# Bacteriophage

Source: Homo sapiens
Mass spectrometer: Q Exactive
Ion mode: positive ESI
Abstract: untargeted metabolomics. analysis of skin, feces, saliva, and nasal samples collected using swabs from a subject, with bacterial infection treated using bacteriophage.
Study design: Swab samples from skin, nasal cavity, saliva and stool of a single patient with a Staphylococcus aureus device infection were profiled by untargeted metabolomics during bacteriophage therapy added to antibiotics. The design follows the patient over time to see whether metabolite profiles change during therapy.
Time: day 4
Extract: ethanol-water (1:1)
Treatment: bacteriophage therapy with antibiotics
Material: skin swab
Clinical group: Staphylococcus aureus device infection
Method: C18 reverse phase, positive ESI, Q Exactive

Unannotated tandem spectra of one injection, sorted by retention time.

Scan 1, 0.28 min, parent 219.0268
62.9822 (0.08) 82.9451 (1.00) 90.9767 (0.38) 98.9753 (0.19) 116.9860 (0.19) 129.0034 (0.05)
134.9962 (0.08) 146.9958 (0.04) 147.0137 (0.14) 158.9962 (0.05) 159.0504 (0.42) 172.9526 (0.05)
177.0612 (0.19) 219.0265 (0.29)

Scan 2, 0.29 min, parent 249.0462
112.8957 (0.40) 119.0189 (0.12) 129.0032 (0.48) 143.0190 (0.41) 147.0138 (1.00) 155.0190 (0.29)
159.0141 (0.25) 161.0296 (0.30) 171.0138 (0.13) 173.0296 (0.34) 177.0246 (0.18) 180.8932 (0.16)
189.0245 (0.60) 249.0457 (0.46)

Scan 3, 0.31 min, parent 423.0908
59.0459 (0.06) 80.9481 (0.59) 96.9218 (0.23) 112.8959 (0.26) 164.9198 (0.09) 174.0101 (0.07)
180.9058 (0.08) 197.9571 (0.08) 203.0533 (0.12) 242.9935 (0.13) 267.0475 (0.11) 334.8309 (0.08)
363.0906 (0.15) 365.1061 (1.00)

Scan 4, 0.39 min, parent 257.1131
69.0339 (0.14) 121.0397 (0.19) 125.0709 (0.08) 139.0503 (0.71) 153.0546 (0.18) 169.0499 (0.24)
170.0578 (0.09) 172.9524 (0.14) 190.9631 (0.08) 207.0766 (0.10) 214.9623 (0.09) 225.0873 (0.63)
239.1031 (0.19) 257.1156 (1.00)

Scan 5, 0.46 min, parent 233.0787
86.0966 (0.06) 163.0273 (0.03) 169.0475 (0.03) 187.0867 (0.06) 191.0228 (0.03) 201.0748 (0.03)
215.0891 (1.00) 233.0784 (0.38)

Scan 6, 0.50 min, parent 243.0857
70.0655 (0.13) 95.0492 (0.10) 97.0653 (0.11) 99.0440 (0.13) 109.0285 (0.09) 125.0233 (0.24)
137.0598 (0.20) 153.0553 (0.09) 179.0706 (0.21) 189.0546 (0.12) 198.1122 (0.15) 207.0651 (0.21)
225.0745 (0.21) 243.0853 (1.00)

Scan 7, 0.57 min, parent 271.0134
56.9654 (0.14) 97.0282 (0.07) 133.0174 (0.22) 151.0275 (0.09) 154.9420 (0.10) 170.0577 (0.13)
172.9530 (0.24) 173.0116 (0.06) 189.0436 (0.19) 190.9630 (0.08) 191.0591 (1.00) 207.0533 (0.07)
209.0699 (0.35) 253.1546 (0.07)

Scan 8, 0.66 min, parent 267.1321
94.1068 (0.45) 187.0281 (1.00) 209.0784 (0.84) 213.9501 (0.50) 215.0241 (0.48) 227.9977 (0.43)

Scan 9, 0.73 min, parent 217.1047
67.0482 (0.04) 82.8971 (0.05) 83.9195 (0.04) 123.0930 (0.05) 199.0636 (0.15) 206.0704 (0.07)
217.1051 (1.00)

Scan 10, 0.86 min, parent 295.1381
86.0967 (0.04) 164.9198 (0.05) 186.0941 (0.05) 192.0999 (0.10) 235.1057 (1.00) 236.0094 (0.04)
280.0729 (0.05) 295.1404 (0.79)

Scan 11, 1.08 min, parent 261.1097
53.0023 (0.04) 65.0443 (0.05) 86.0966 (0.09) 98.9757 (0.10) 116.9858 (0.14) 132.1021 (0.07)
134.9964 (0.10) 203.0599 (0.07) 215.0591 (0.10) 261.1093 (1.00)

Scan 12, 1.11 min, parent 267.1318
56.3405 (0.10) 59.4933 (0.09) 69.4742 (0.10) 75.9268 (0.11) 78.5251 (0.10) 98.6712 (0.11)
107.2989 (0.11) 127.4306 (0.10) 140.3264 (0.13) 182.0574 (0.40) 210.0533 (1.00)

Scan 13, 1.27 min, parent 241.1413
53.0075 (0.05) 57.9295 (0.04) 64.8947 (0.04) 97.0644 (0.06) 109.0643 (0.07) 137.9308 (0.05)
223.0938 (0.13) 230.0430 (0.06) 241.1408 (1.00)

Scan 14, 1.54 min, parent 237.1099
61.0066 (0.05) 98.0175 (0.05) 183.9117 (0.06) 189.1417 (0.05) 213.9220 (0.16) 237.1095 (1.00)

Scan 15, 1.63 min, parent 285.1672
54.0218 (0.01) 60.0755 (0.01) 64.9724 (0.01) 126.9219 (0.02) 161.0599 (0.02) 218.8000 (0.02)
218.9411 (0.02) 225.0911 (0.03) 253.0864 (0.12) 267.1574 (0.12) 285.1671 (1.00)

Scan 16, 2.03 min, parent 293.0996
67.0615 (0.04) 134.8236 (0.04) 139.0390 (0.04) 143.0937 (0.07) 186.8831 (0.05) 206.0578 (0.05)
221.0807 (0.12) 293.0998 (1.00)

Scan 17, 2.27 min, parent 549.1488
103.9294 (0.09) 125.9313 (0.07) 147.0024 (0.11) 159.1071 (0.09) 163.9246 (0.08) 216.9151 (0.10)
243.0604 (0.27) 279.1205 (1.00) 392.8377 (0.09) 425.1364 (0.10)

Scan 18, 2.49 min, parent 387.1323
213.0432 (0.23) 229.0742 (0.03) 231.0540 (1.00) 249.0647 (0.44) 387.1328 (0.26)

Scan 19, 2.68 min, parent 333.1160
95.0854 (0.04) 105.0336 (0.09) 165.0569 (0.03) 230.0773 (0.05) 273.0846 (1.00) 333.1208 (0.60)

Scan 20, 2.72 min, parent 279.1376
81.0702 (0.05) 107.0491 (0.05) 131.0495 (0.06) 132.0568 (0.06) 199.0753 (0.05) 211.0758 (0.12)
219.0808 (0.05) 223.0754 (0.13) 225.0910 (0.10) 237.0912 (0.32) 251.1083 (0.06) 261.1277 (0.30)
277.1228 (0.04) 279.1408 (1.00)

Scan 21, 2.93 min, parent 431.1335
87.0443 (0.05) 89.0596 (0.03) 225.0215 (0.04) 243.0314 (0.06) 261.0420 (1.00) 279.0514 (0.07)
284.0579 (0.03) 413.1254 (0.14) 431.1325 (0.26)

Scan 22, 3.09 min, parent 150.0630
105.0334 (0.17) 106.0367 (0.60) 150.0629 (1.00)

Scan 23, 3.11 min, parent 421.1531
55.9211 (0.07) 68.9520 (0.07) 229.0746 (1.00) 247.0854 (0.60) 421.1548 (0.36)

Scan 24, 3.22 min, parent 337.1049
93.0700 (0.05) 97.0647 (0.04) 99.0437 (0.05) 111.0805 (0.04) 119.0858 (0.03) 123.0799 (0.04)
125.0965 (0.03) 135.0807 (0.03) 139.9250 (0.03) 161.0961 (0.04) 167.1067 (0.04) 319.1528 (0.04)
319.1880 (0.07) 337.1048 (1.00)

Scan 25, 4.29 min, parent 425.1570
81.0700 (0.08) 83.0858 (0.06) 85.0398 (0.13) 93.0699 (0.12) 95.0860 (0.05) 107.0861 (0.06)
111.0802 (0.05) 125.0966 (0.05) 135.1176 (0.05) 149.0602 (0.11) 149.1325 (0.05) 213.1130 (0.06)
295.0335 (0.08) 425.1611 (1.00)

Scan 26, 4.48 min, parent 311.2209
67.0547 (0.33) 81.0702 (0.30) 93.0700 (0.21) 95.0856 (0.29) 107.0856 (0.20) 109.1012 (0.36)
121.1012 (0.20) 125.0958 (0.22) 139.1117 (0.21) 155.1067 (0.21) 156.0768 (0.22) 275.2017 (0.40)
293.2111 (0.61) 311.2198 (1.00)

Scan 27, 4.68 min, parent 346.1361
56.9653 (0.17) 136.9215 (0.07) 154.9323 (0.22) 172.9430 (0.93) 190.9535 (1.00) 195.9592 (0.05)
208.9647 (0.06) 323.1200 (0.15) 341.1309 (0.65)

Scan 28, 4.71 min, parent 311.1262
57.0704 (0.05) 81.0700 (0.04) 93.0701 (0.05) 95.0856 (0.04) 107.0854 (0.03) 109.1012 (0.04)
125.0960 (0.04) 142.9387 (1.00) 156.0114 (0.04) 156.0768 (0.04) 275.2010 (0.05) 293.2114 (0.10)
311.1266 (0.93)

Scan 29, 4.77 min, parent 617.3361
61.9551 (0.07) 69.8996 (0.06) 97.1014 (0.06) 229.0752 (0.27) 247.0863 (0.21) 255.0891 (0.09)
261.0989 (0.07) 269.1061 (0.15) 285.1010 (0.14) 333.1739 (0.25) 351.1849 (0.83) 369.1944 (1.00)
471.1790 (0.06)

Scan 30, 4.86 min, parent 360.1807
88.1224 (0.03) 105.0335 (0.28) 106.0367 (0.08) 114.0290 (0.03) 149.0599 (1.00) 150.0633 (0.57)
192.9442 (0.04) 358.6636 (0.04)

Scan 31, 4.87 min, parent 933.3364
105.0336 (0.11) 149.0599 (0.76) 197.0121 (0.58) 215.0227 (0.29) 223.0278 (0.13) 267.0545 (0.52)
285.0652 (0.17) 327.0544 (0.24) 345.0650 (0.09) 371.0802 (0.60) 389.0922 (0.13) 451.0372 (0.59)
469.0485 (0.46) 619.2248 (1.00)

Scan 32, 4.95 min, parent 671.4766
60.9645 (0.05) 69.9490 (0.05) 110.0509 (0.05) 275.1834 (0.06) 337.1053 (0.16) 355.2151 (0.24)
357.1473 (0.26) 373.2269 (1.00) 391.2373 (0.10)

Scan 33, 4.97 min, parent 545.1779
149.0590 (0.12) 231.0639 (0.13) 259.0349 (0.31) 315.0952 (0.66) 337.2371 (0.12) 345.2032 (0.17)
351.6808 (0.10) 403.2452 (0.12) 429.2627 (0.17) 434.3283 (0.10) 471.1796 (0.10) 545.1833 (1.00)

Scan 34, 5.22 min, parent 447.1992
365.1440 (0.05) 383.1543 (0.06) 401.1671 (0.53) 419.1778 (1.00) 437.1880 (0.16) 442.1936 (0.05)

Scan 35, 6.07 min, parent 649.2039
58.0791 (0.04) 59.0499 (0.05) 59.9437 (0.07) 103.0750 (0.10) 105.0335 (0.43) 107.0310 (0.06)
119.0491 (0.06) 149.0597 (1.00) 184.0736 (0.07) 356.3176 (0.07) 451.0591 (0.06) 528.5577 (0.07)
644.2641 (0.07) 649.2065 (0.27)

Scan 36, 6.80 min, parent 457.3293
69.0703 (0.12) 71.0495 (0.09) 81.0701 (0.13) 95.0855 (0.21) 107.0852 (0.15) 109.1012 (0.14)
119.0854 (0.13) 121.1013 (0.13) 123.1168 (0.13) 135.1170 (0.10) 137.1328 (0.10) 159.1166 (0.08)
201.1623 (0.08) 457.3250 (1.00)

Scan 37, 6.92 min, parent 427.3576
69.0703 (0.24) 81.0701 (0.31) 83.0857 (0.20) 95.0856 (0.68) 107.0856 (0.28) 109.1012 (0.52)
121.1015 (0.39) 123.1171 (0.22) 135.1172 (0.27) 147.1170 (0.25) 177.1638 (0.33) 203.1799 (0.21)
409.3459 (0.48) 427.3606 (1.00)

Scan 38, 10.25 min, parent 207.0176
115.9641 (1.00) 116.9719 (0.05) 133.9746 (0.43) 156.9907 (0.07) 165.9910 (0.08) 184.0016 (0.15)
